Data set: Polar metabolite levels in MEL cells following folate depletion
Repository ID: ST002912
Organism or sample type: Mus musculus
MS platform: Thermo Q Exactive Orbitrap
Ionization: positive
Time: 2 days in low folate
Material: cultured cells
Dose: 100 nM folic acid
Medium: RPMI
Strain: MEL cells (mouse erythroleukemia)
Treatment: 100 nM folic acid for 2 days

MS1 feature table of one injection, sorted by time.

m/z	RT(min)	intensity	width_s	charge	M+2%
297.165	5.87	1.7e5	11	-	-
254.175	5.87	1.1e5	5	-	-
151.012	5.87	9.0e4	14	-	-
345.167	5.87	8.8e4	7	-	-
227.102	5.87	8.2e4	37	-	-
707.540	5.87	7.7e4	11	-	-
155.107	5.87	7.0e4	21	-	-
144.065	5.89	4.0e5	34	-	-
162.020	5.89	1.7e5	17	-	-
115.061	5.89	1.5e5	16	-	-
128.058	5.89	1.3e5	16	-	-
116.045	5.89	8.8e4	14	-	-
305.171	5.89	6.9e4	10	-	-
747.573	5.89	6.8e4	7	-	-
162.069	5.91	8.2e5	13	-	-
184.058	5.91	7.8e5	27	-	-
223.093	5.91	5.6e5	11	-	-
273.119	5.91	2.7e5	11	-	-
132.097	5.91	2.4e5	9	-	-
252.108	5.91	1.0e5	24	-	-
274.089	5.91	1.0e5	23	-	-
342.049	5.91	8.7e4	6	-	-
200.128	5.91	8.4e4	20	-	-
164.080	5.94	9.1e5	23	-	-
126.053	5.94	4.4e5	16	-	-
234.097	5.94	3.9e5	21	-	-
132.096	5.94	2.7e5	14	-	-
300.120	5.94	2.1e5	10	-	-
132.142	5.94	9.7e4	7	-	-
359.290	5.94	7.2e4	17	-	-
163.073	5.96	3.9e5	26	-	-
113.054	5.96	2.2e5	16	-	-
165.113	5.96	1.1e5	7	-	-
146.027	5.96	8.5e4	11	-	-
371.237	5.96	7.9e4	14	-	-
283.165	5.96	7.3e4	4	-	-
132.097	5.99	3.9e5	10	-	-
206.040	5.99	3.8e5	29	-	-
162.021	5.99	2.2e5	9	-	-
168.090	5.99	2.0e5	24	-	-
